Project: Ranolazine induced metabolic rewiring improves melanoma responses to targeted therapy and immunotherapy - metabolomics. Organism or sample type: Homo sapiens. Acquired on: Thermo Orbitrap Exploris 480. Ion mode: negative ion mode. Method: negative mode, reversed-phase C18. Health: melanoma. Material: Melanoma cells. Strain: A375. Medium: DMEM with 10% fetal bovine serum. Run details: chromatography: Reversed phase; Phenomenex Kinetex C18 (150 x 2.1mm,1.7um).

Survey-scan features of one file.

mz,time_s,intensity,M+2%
417.286,145,1.3e6,-
118.927,146,1.1e6,-
907.534,146,1.0e6,-
199.170,147,3.3e6,-
114.934,147,2.0e6,-
529.466,147,1.8e6,6
299.259,147,7.8e5,-
127.001,147,7.8e5,-
317.197,147,7.3e5,-
158.939,148,2.2e6,-
297.244,148,9.6e5,-
116.929,148,4.2e7,-
141.017,148,1.4e6,-
106.041,149,7.8e6,-
83.025,149,2.5e6,-
158.939,150,2.5e6,-
761.534,150,9.7e5,15
116.929,150,4.6e7,-
857.519,150,1.0e7,16
117.929,150,5.2e6,-
118.927,150,1.4e6,-
114.934,151,2.5e6,-
883.534,151,3.9e7,16
98.171,151,2.0e6,-
98.283,151,1.0e6,-
112.986,152,9.5e5,-
114.934,152,1.9e6,-
301.217,152,1.6e6,-
117.929,153,5.0e6,-
158.939,153,2.6e6,-
361.260,153,2.6e7,2
347.244,153,1.1e7,2
337.215,153,7.0e6,34
401.164,153,1.6e6,-
128.010,153,7.8e5,-
909.550,154,2.5e6,17
213.186,154,1.1e6,-
116.929,154,4.3e7,-
117.929,154,5.0e6,-
365.265,156,4.8e6,-
807.503,156,1.9e6,12
367.262,156,1.7e6,-
536.381,156,1.1e6,-
116.929,156,4.8e7,-
833.519,156,6.8e6,14
158.939,156,2.7e6,-
134.895,156,2.1e6,-
141.017,156,1.2e6,-
117.929,157,5.5e6,-
327.233,157,3.1e6,-
134.895,157,1.7e6,-
216.854,157,9.8e5,-
141.017,158,1.2e6,-
112.986,158,1.0e6,-
859.534,160,5.8e6,13
118.927,160,1.2e6,-
116.929,160,4.4e7,-
117.929,161,5.3e6,-
158.939,161,2.8e6,-
114.934,161,2.4e6,-
118.927,161,1.3e6,-
141.017,161,1.1e6,-
116.929,161,4.5e7,-
227.202,161,2.4e6,-
361.260,161,1.3e6,-
871.534,162,2.7e6,14
897.550,162,9.4e5,-
227.202,162,1.1e7,1
557.497,162,3.5e6,6
118.927,162,1.3e6,-
116.929,163,4.2e7,-
633.528,163,1.4e6,9
303.233,163,1.3e7,2
417.322,164,2.6e6,-
366.269,164,8.2e5,-
329.249,164,3.8e6,3
253.217,165,2.1e6,-
141.017,165,1.2e6,-
116.929,166,4.7e7,-
117.929,166,5.5e6,-
134.895,166,3.2e6,-
158.939,166,3.0e6,-
509.362,166,2.2e6,-
83.025,166,1.5e6,-
909.550,167,2.3e6,-
511.359,167,8.1e5,-
114.934,168,2.1e6,-
134.895,168,1.6e6,-
403.307,168,1.6e6,-
141.017,168,1.0e6,-
279.233,168,2.3e6,-
393.278,169,1.4e6,-
106.041,169,8.6e5,-
116.929,170,3.8e7,-
158.939,170,2.8e6,-
341.270,171,1.1e6,-
128.010,171,1.7e6,-
368.247,171,3.5e6,-
367.252,171,8.0e5,-
701.522,171,7.2e5,-
389.291,171,1.7e8,3
375.275,171,1.2e8,3
659.547,171,1.1e7,10
255.233,171,3.2e6,-
613.541,171,6.9e5,-
227.399,172,1.0e6,-
98.395,172,7.2e6,-
98.506,172,3.3e6,-
885.549,172,1.5e8,16
365.246,172,5.1e7,32
571.494,172,4.2e6,10
241.217,172,3.1e6,-
202.079,172,2.6e6,-
847.534,172,1.4e6,-
98.618,172,1.0e6,-
769.502,172,9.8e5,-
116.929,173,4.2e7,-
429.195,174,1.2e7,2
325.184,174,2.1e6,-
311.169,174,2.1e6,-
339.200,174,1.2e6,-
747.518,174,9.9e5,-
297.153,174,8.1e5,-
114.934,174,2.5e6,-
118.927,174,1.4e6,-
116.929,174,5.1e7,-
117.929,174,5.7e6,-
158.939,175,3.0e6,-
134.895,176,2.3e6,-
216.854,176,1.5e6,-
415.307,177,2.0e6,-
401.291,177,1.1e6,-
391.262,177,1.1e6,-
429.213,177,1.0e6,-
116.929,178,4.2e7,-
911.566,179,5.0e6,19
443.242,179,7.6e5,33
429.213,179,1.0e6,-
719.487,179,4.9e6,13
331.264,179,1.5e6,-
118.927,179,1.4e6,-
693.471,179,1.2e6,9
116.929,180,4.2e7,-
134.895,180,3.4e6,-
136.892,181,1.0e6,-
117.929,181,4.8e6,-
83.025,181,2.0e6,-
141.017,181,8.1e5,-
112.986,182,1.0e6,-
861.550,182,4.7e6,15
158.939,182,3.2e6,-
116.929,183,4.0e7,3
83.025,183,1.3e6,-
379.262,184,1.9e6,38
158.939,185,2.9e6,-
118.927,185,1.2e6,-
255.233,185,4.4e7,1
585.528,185,4.7e6,7
585.510,185,1.6e6,-
613.541,185,1.4e6,9
351.221,185,1.3e6,4
511.473,185,7.9e5,8
134.895,186,4.0e6,-
337.236,186,6.9e5,-
136.892,186,9.0e5,-
83.025,187,2.6e6,-
131.036,187,1.2e6,-
157.052,187,8.4e5,-
65.015,187,8.2e5,-
116.929,187,4.2e7,3
389.309,187,2.3e7,3
375.293,187,1.2e7,3
134.895,187,6.7e6,-
365.265,187,5.9e6,36
835.534,187,5.1e6,14
509.362,187,4.6e6,38
158.939,187,4.0e6,-
745.503,187,3.6e6,-
775.550,187,2.1e6,15
136.892,187,2.1e6,-
536.381,187,1.6e6,5
771.518,187,1.5e6,13
112.986,187,1.1e6,-
117.929,187,4.8e6,-
281.249,188,7.4e6,2
611.544,188,9.4e5,-
136.892,189,1.2e6,-
83.025,189,1.1e6,-
141.017,189,9.1e5,-
136.892,190,1.1e6,-
116.929,192,3.3e7,-
106.041,192,7.0e6,-
83.025,192,1.4e6,-
141.017,192,9.1e5,-
118.927,193,9.3e5,-
141.017,193,9.6e5,-
116.929,194,3.2e7,-
83.025,194,1.2e6,-
136.892,194,1.1e6,-
134.895,195,2.9e6,-
116.929,195,2.8e7,-
136.892,195,8.1e5,-
118.927,196,8.9e5,-
116.929,196,3.0e7,-
417.322,198,1.1e8,4
393.278,198,8.0e7,33
128.010,198,1.1e6,-
613.541,198,9.6e5,-
403.306,198,6.7e7,3
715.609,198,6.0e6,14
400.307,198,6.9e5,-
283.264,198,2.0e6,-
202.079,198,1.5e6,-
457.226,199,7.6e6,4
641.573,199,6.9e5,11
627.557,200,1.1e6,7
269.249,200,9.5e5,-
118.927,201,9.0e5,-
112.986,201,8.4e5,-
116.929,202,3.1e7,-
136.892,202,9.2e5,-
158.939,202,3.9e6,-
116.929,203,2.7e7,-
587.339,203,1.2e6,42
733.503,203,1.1e6,12
677.550,203,9.4e5,-
116.929,205,3.2e7,-
118.927,205,9.2e5,-
106.041,206,7.6e5,-
141.017,206,7.5e5,-
106.041,207,1.9e6,-
136.892,207,1.4e6,-
141.017,208,1.1e6,-
118.927,208,9.3e5,-
106.041,209,2.3e7,-
83.025,209,2.8e6,-
145.052,209,1.6e6,-
65.015,209,9.2e5,-
90.010,209,7.0e5,-
887.566,210,1.2e6,-
116.929,211,2.8e7,-
389.309,211,1.2e7,-
365.265,211,4.0e6,-
533.406,211,1.8e6,-
511.359,211,1.5e6,-
510.365,211,1.3e6,-
141.017,211,1.1e6,-
536.381,211,9.3e5,-
367.262,213,1.4e6,-
341.174,213,1.1e6,-
366.269,213,7.1e5,39
116.929,213,3.8e7,-
117.929,213,4.3e6,-
509.362,213,3.9e6,-
390.313,213,2.5e6,-
114.934,213,2.0e6,-
136.892,213,2.0e6,-
118.927,213,1.2e6,-
216.854,213,1.0e6,-
112.986,213,9.8e5,-
106.041,214,1.1e6,-
116.928,215,3.2e7,-
117.929,215,3.5e6,-
116.929,216,4.0e7,-
117.929,216,4.6e6,-
158.939,217,4.5e6,-
106.041,217,1.5e6,-
116.929,217,3.9e7,-
118.927,218,1.1e6,-
134.895,218,5.6e6,-
136.892,219,1.3e6,-
283.264,219,3.3e7,1
83.025,219,3.1e6,-
613.560,219,1.8e6,6
379.252,219,1.6e6,3
118.927,219,9.9e5,-
567.536,219,6.9e5,8
116.929,220,3.3e7,-
118.927,221,8.9e5,-
136.892,221,7.0e5,-
655.385,221,1.5e6,10
631.341,221,1.3e6,30
641.370,221,7.4e5,12
107.036,222,1.8e6,-
131.036,222,9.9e5,-
145.052,222,9.2e5,-
65.015,222,8.3e5,-
275.054,222,6.9e5,-
136.892,222,1.0e6,-
118.927,223,8.6e5,-
117.929,223,3.3e6,-
141.017,224,1.6e6,-
116.929,225,3.0e7,3
117.929,225,3.2e6,-
375.294,225,7.8e6,4
83.025,225,5.1e6,-
351.203,225,8.9e5,7
128.010,225,6.9e5,-
519.391,226,2.1e6,5
112.986,226,1.9e6,-
88.004,226,1.4e6,-
885.550,226,1.2e6,-
403.307,226,1.0e6,-
468.136,226,9.9e5,-
747.518,226,5.3e6,11
773.534,226,2.2e6,11
160.936,226,7.1e5,-
375.082,226,7.0e5,-
141.017,227,3.3e6,-
194.906,227,7.6e5,-
141.017,228,1.6e7,1
127.001,228,5.8e6,1
83.025,228,2.5e6,-
198.897,229,1.1e6,-
196.902,229,8.0e5,-
96.960,229,7.1e5,-
239.078,231,7.0e5,-
116.929,232,2.7e6,-
83.025,232,2.0e6,-
116.929,232,2.7e6,-
134.895,234,8.4e5,-
116.929,235,3.2e6,-
83.025,235,2.1e6,-
116.929,236,3.2e6,-
116.929,237,3.1e6,-
83.025,237,2.1e6,-
116.929,238,3.1e6,-
194.906,240,2.9e6,-
83.025,240,2.1e6,-
116.929,241,3.0e6,-
141.017,242,8.3e5,-
141.017,245,1.1e6,-
116.929,247,2.2e6,-
141.017,247,2.2e6,-
83.025,247,2.4e6,-
141.017,248,2.6e6,1
127.001,248,1.1e6,1
116.929,251,1.9e6,-
116.929,254,1.6e6,-
116.929,255,1.6e6,-
83.025,256,2.6e6,-
116.929,257,1.5e6,-
116.929,260,1.5e6,-
116.929,263,1.4e6,-
83.025,264,2.3e6,-
116.929,264,1.4e6,-
83.025,266,2.3e6,-
83.025,267,2.3e6,-
83.025,269,2.5e6,-
83.025,269,2.2e6,-
83.025,270,2.2e6,-
116.929,271,1.3e6,-
83.025,272,2.1e6,-
116.929,273,1.3e6,-
116.929,275,1.2e6,-
83.025,277,2.3e6,-
116.929,277,1.3e6,-
116.929,282,1.2e6,-
83.025,284,2.3e6,-
116.929,287,1.2e6,-
83.025,289,2.1e6,-
116.929,292,1.2e6,-
83.025,294,2.0e6,-
83.025,296,2.1e6,-
116.929,297,1.1e6,-
83.025,299,2.2e6,-
